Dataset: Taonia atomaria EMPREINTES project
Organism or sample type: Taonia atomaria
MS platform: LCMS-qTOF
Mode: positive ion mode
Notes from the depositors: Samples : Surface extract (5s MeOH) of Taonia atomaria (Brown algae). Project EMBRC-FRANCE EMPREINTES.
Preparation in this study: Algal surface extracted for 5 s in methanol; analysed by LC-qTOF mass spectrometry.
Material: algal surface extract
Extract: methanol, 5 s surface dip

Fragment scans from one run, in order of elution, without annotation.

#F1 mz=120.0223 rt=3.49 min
strong (>30%): 97.0081
medium (5-30%): 56.9463 88.0208 97.0289 102.0145
weak (<5%): 78.9914

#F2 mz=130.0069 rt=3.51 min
strong (>30%): 56.9462 87.0013 88.0205 96.0095 97.0290 113.9678
medium (5-30%): 77.9922 79.0120 105.0170 108.9618 122.9692 126.9747
weak (<5%): 68.9816 72.9282 74.9670 86.0030 99.0129 106.0167 111.9719 122.0256

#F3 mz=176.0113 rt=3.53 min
strong (>30%): 97.0080 106.9946 116.9807 125.0082
medium (5-30%): 62.9878 78.9911 130.0141 148.0259
weak (<5%): 72.9779 88.9792 134.9931 153.0050 158.0104

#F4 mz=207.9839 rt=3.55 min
strong (>30%): 84.9561 138.9978 174.9930 184.9768
medium (5-30%): 97.9691 102.9722 120.9862 125.9920 144.0043 156.9821 162.0148 163.0262 166.9668 167.9849 176.9895 185.9766 202.9866
weak (<5%): 122.9750 131.9804 145.0153 182.9985 186.9727 190.9589 193.0020 194.9981

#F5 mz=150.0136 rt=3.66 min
strong (>30%): 97.0081 99.0039 122.0244
medium (5-30%): 56.9463 78.9912 80.9878 87.0013 88.0110 88.9790 90.9755 96.0092 104.0105 113.9678 117.0182 120.0280 125.0080 127.0046 132.0097 148.0272
weak (<5%): 71.9421 93.0196 102.0146 106.0174 106.9948 123.0191 130.0139 145.0157

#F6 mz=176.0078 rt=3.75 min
strong (>30%): 78.9910 97.0081 106.9946 116.9807 125.0083
medium (5-30%): 62.9878 130.0141 148.0265
weak (<5%): 72.9778 88.9791 153.0056

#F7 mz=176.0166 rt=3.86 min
strong (>30%): 78.9910 97.0080 106.9945 116.9807 125.0083
medium (5-30%): 62.9878 148.0258
weak (<5%): 72.9778 88.9790 130.0140 134.9933 153.0050

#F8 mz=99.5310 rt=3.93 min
strong (>30%): 97.0083
medium (5-30%): 56.9460 59.0323 60.0281 78.9906

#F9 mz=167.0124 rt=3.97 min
strong (>30%): 80.9399 84.9559 99.0040 116.9705 122.0244 132.0096 138.9978 139.9889 144.9682 146.0370 150.0213
medium (5-30%): 88.0112 97.0073 102.9718 104.0111 110.0126 111.9985 118.0391 120.9858 123.0185 126.9555 128.0245 130.0135 134.9836 142.9729 148.0252 149.0302 157.0083

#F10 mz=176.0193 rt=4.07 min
strong (>30%): 97.0080 106.9946 116.9807 125.0082
medium (5-30%): 62.9879 78.9911 148.0259
weak (<5%): 72.9779 88.9791 130.0138 153.0052

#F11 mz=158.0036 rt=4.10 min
strong (>30%): 56.9464 84.9563 97.0082 138.9979
medium (5-30%): 58.0474 97.9921 102.9722 106.9945 108.9616 113.0394 116.0068 116.9810 120.9856 125.0079 126.9738 130.9874 134.0188
weak (<5%): 55.0348 72.9773 81.0640 94.9597 104.0342 122.0457 139.9900 143.0193

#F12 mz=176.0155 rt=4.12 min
strong (>30%): 97.0080 106.9946 116.9807 125.0083
medium (5-30%): 62.9878 78.9911 130.0140 148.0262
weak (<5%): 72.9778 88.9792 134.9934 153.0049

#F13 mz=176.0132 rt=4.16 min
strong (>30%): 97.0080 106.9946 116.9807 125.0081
medium (5-30%): 62.9879 78.9911 130.0139 148.0260
weak (<5%): 72.9776 88.9791 134.9933 153.0051

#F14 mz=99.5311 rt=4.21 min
strong (>30%): 60.0282 97.0078
medium (5-30%): 55.0343 56.9466
weak (<5%): 69.0222

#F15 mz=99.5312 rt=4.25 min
strong (>30%): 56.9462 60.0280 97.0084
medium (5-30%): 55.0339
weak (<5%): 64.9135 80.0299

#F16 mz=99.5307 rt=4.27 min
strong (>30%): 56.9465 60.0278 97.0080
medium (5-30%): 59.0318 83.0818 95.0211
weak (<5%): 60.9720 71.0404

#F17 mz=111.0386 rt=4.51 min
strong (>30%): 56.9463
medium (5-30%): 87.0014 96.0099 97.0290 105.0159 108.9612

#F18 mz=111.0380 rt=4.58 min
strong (>30%): 56.9462
medium (5-30%): 74.9681 87.0011 96.0099 97.0291 108.9602
weak (<5%): 67.0424 88.0206

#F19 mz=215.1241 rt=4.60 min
strong (>30%): 84.9559 106.9944 116.9805 125.0080 158.0104 176.0213
medium (5-30%): 78.9907 97.0081 120.9858 125.9917 130.0139 132.0097 134.9932 138.9983 143.0200 148.0256 150.0213 153.0047 162.0148 166.0368
weak (<5%): 102.9720 122.0243 176.9874 194.9986

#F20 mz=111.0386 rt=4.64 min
strong (>30%): 56.9463
medium (5-30%): 74.9677 87.0011 88.0218 96.0090 97.0276 108.9623
weak (<5%): 79.0117 92.9853 105.0161

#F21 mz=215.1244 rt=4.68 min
strong (>30%): 84.9559 106.9945 116.9806 125.0079 138.9978 158.0103 176.0214
medium (5-30%): 78.9911 97.0078 102.9720 120.9857 125.9912 130.0137 132.0095 134.9935 143.0201 144.0035 148.0258 150.0214 153.0050 162.0150 166.0369
weak (<5%): 194.0303 194.9990

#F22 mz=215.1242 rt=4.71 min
strong (>30%): 84.9561 97.0078 106.9946 116.9808 125.0080 138.9980 158.0106 176.0211
medium (5-30%): 78.9908 102.9720 120.9859 125.9915 130.0138 132.0099 134.9932 143.0200 148.0258 150.0213 153.0052 162.0148 166.0366
weak (<5%): 131.9363 144.0036 167.9583 194.0310

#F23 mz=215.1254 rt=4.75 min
strong (>30%): 84.9559 106.9945 116.9807 125.0081 138.9983 158.0103 176.0215
medium (5-30%): 78.9909 97.0080 102.9719 120.9859 125.9922 130.0137 132.0094 134.9940 143.0201 148.0262 150.0221 153.0051 162.0149 166.0369
weak (<5%): 131.9356 176.9877 194.0321 194.9990

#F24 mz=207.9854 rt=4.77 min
strong (>30%): 84.9560 138.9983 174.9930 184.9772
medium (5-30%): 59.0323 102.9722 120.9860 125.9914 144.0044 156.9820 162.0152 166.9665 186.9731 202.9870
weak (<5%): 145.0134 151.0255 158.9977 163.0253 167.9849 176.9902 185.9784

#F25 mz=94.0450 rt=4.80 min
strong (>30%): 53.0172 56.9462
medium (5-30%): 67.0417 71.0194 77.0323 80.0290 89.0373

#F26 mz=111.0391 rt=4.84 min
strong (>30%): 56.9463
medium (5-30%): 88.0212 96.0095 97.0291 108.9625
weak (<5%): 83.0458 92.9848 105.0164

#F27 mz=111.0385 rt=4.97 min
strong (>30%): 56.9465
medium (5-30%): 74.9669 87.0004 88.0202 96.0094 97.0289 108.9613
weak (<5%): 55.0350 70.0306 71.9428 80.0291 95.0112

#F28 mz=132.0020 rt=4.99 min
strong (>30%): 56.9463 87.0012 96.0093 97.0287 113.9671
medium (5-30%): 72.9282 77.9924 88.0207 90.9459 99.0127 105.0169 108.9609 122.9697 126.9747
weak (<5%): 57.0512 68.9831 74.9669 79.0118 106.0179 110.0234 114.9689

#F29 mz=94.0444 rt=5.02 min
strong (>30%): 53.0170 56.9463
medium (5-30%): 67.0418 77.0317 80.0289 89.0370 91.0519
weak (<5%): 58.9441

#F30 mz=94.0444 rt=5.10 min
strong (>30%): 53.0171 56.9462 80.0291
medium (5-30%): 65.0251 77.0316 89.0376
weak (<5%): 92.0519

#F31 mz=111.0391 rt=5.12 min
strong (>30%): 56.9463 96.0098
medium (5-30%): 74.9674 80.0287 87.0020 88.0211 90.9463 92.9843 97.0289 105.0171 108.9615
weak (<5%): 70.0556 81.0664 94.0771

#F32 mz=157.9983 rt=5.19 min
strong (>30%): 56.9463 97.0079 125.0081
medium (5-30%): 58.0477 84.9561 97.9918 102.1295 105.0404 106.9946 113.0400 122.0462 134.0187 138.9971
weak (<5%): 74.9678 78.9911 95.0855 100.0293 114.0474 116.0063 116.0736 120.0280 130.9868 131.9807 143.0206

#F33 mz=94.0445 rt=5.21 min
strong (>30%): 53.0172 56.9464 80.0289
medium (5-30%): 67.0427 77.0314 81.0282 89.0380

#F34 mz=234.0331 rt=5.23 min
strong (>30%): 106.9946 116.9813 125.0079 158.0103 165.0233 167.9850 168.9824 176.0207 184.9767 194.9730 209.0128 212.9707
medium (5-30%): 84.9561 97.0076 105.9652 117.0743 136.9275 147.0126 148.0259 150.0216 153.0052 166.9666 174.9927 176.9633 179.1139 181.0196 209.0640 229.0346

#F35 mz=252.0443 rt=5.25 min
strong (>30%): 211.0253 229.0347
medium (5-30%): 84.9561 97.0079 105.0359 125.9918 130.0141 138.9979 144.0041 148.0258 149.0253 162.0150 163.0265 167.0358 183.0313 184.9773 185.0463 186.9727 193.0153 194.9604 201.0405 204.9834 212.9707 230.0374 234.9573
weak (<5%): 88.9787 120.9851 226.0502

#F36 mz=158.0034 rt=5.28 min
strong (>30%): 56.9464 97.0081 125.0084
medium (5-30%): 57.0514 58.0475 60.0281 84.9562 95.0849 97.9918 102.1296 105.0414 106.9944 113.0400 116.0065 116.9808 134.0194 138.9986
weak (<5%): 72.9777 74.9671 78.9917 81.0649 85.0613 99.0442 104.0327 110.9998 114.0478 122.0479 143.0208

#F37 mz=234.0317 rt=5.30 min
strong (>30%): 57.0515 97.0077 106.9949 116.9810 125.0079 150.9706 158.0111 165.0233 167.9848 168.9825 176.0213 184.9769 193.0367 194.9742 209.0122 212.9711 229.0344
medium (5-30%): 84.9562 105.0374 105.9651 138.9995 139.9891 150.0223 174.9933 179.1148 181.0449 190.9585 211.0258

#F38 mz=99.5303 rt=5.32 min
strong (>30%): 56.9463 59.0321 60.0282 97.0079
medium (5-30%): 58.0108 74.9676
weak (<5%): 45.0280 78.9919

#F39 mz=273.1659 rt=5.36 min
strong (>30%): 211.0253 229.0352 234.9574 252.9678 271.1551
medium (5-30%): 84.9558 95.0853 105.0357 138.9986 149.0259 190.9515 192.9479 193.0148 198.9379 201.0424 208.9625 210.9584 212.9705 215.0562 216.9474 222.0675 224.9325 226.9715 230.0362 230.9984 231.0865 252.0500 257.9734

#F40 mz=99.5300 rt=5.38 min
strong (>30%): 56.9463 59.0324 60.0281
medium (5-30%): 69.0224 97.0076
weak (<5%): 58.0470 74.9678 77.0024

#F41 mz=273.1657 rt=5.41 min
strong (>30%): 229.0348 234.9572 252.9666 271.1557
medium (5-30%): 84.9562 105.0358 138.9979 177.0767 184.9760 190.9518 193.0152 198.9379 208.9631 210.9551 211.0251 212.9710 214.9305 216.9481 222.0677 224.9332 226.0530 226.9720 230.9985 231.0873 246.9761
weak (<5%): 194.9604 201.0424 252.0484

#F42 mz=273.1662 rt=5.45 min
strong (>30%): 211.0253 229.0345 234.9572 252.9664 271.1552
medium (5-30%): 84.9561 105.0358 184.9756 185.0476 190.9525 193.0158 198.9380 208.9627 210.9576 212.9713 216.9485 222.0662 226.0516 226.9708 230.0383 230.9996 252.0499
weak (<5%): 138.9979 172.9412 183.0314 213.0757 214.9319 232.9791

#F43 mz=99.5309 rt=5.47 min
strong (>30%): 56.9464 59.0325 60.0279 97.0076
medium (5-30%): 58.0111 88.0216 95.0197
weak (<5%): 62.9135 74.9682 78.9918 80.9699

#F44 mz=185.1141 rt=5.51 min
strong (>30%): 84.9561 138.9980
medium (5-30%): 60.9421 97.9698 102.9722 113.9676 120.9861 125.9920 126.9747 131.9801 134.0663 144.0039 154.0822 157.0090 162.0152 174.9938
weak (<5%): 90.9461 98.9851 108.9617 132.9842

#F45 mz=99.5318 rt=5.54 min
strong (>30%): 56.9468 59.0327 60.0282 97.0079
weak (<5%): 80.9692

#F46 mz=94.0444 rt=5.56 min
strong (>30%): 53.0169 56.9462 80.0289
medium (5-30%): 67.0415 77.0315 78.0353 89.0374
weak (<5%): 62.0085

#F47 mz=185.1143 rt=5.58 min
strong (>30%): 84.9560 138.9983
medium (5-30%): 97.9694 98.9850 102.9724 108.9612 113.9670 120.9862 125.9916 126.9747 131.9810 144.0041 157.0096 162.0155 174.9943
weak (<5%): 56.9463 60.9413 148.9843 159.9775

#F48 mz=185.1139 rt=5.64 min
strong (>30%): 84.9560 138.9981
medium (5-30%): 97.9690 98.9848 102.9722 108.9614 113.9677 120.9855 125.9913 126.9744 131.9803 157.0103 162.0151 174.9925
weak (<5%): 56.9459 90.9462 144.0029 149.9917 159.9779

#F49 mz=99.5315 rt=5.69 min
strong (>30%): 56.9462 59.0323 60.0281
medium (5-30%): 55.0346 97.0077
weak (<5%): 69.0232 70.0553 80.9671 92.9833

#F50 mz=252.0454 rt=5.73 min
strong (>30%): 211.0251 229.0349
medium (5-30%): 84.9562 97.0078 105.0357 125.9918 138.9982 149.0251 162.0151 167.0365 184.9774 185.0472 193.0151 201.0410 212.9708 226.0511 230.0387
weak (<5%): 59.0321 88.9795 95.0151 130.0137 144.0042 148.0267 183.0304 186.9728 203.0370 234.9577

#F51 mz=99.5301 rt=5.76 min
strong (>30%): 56.9462 59.0322 60.0280
medium (5-30%): 55.0344 97.0087
weak (<5%): 61.0122 69.0229 71.0400
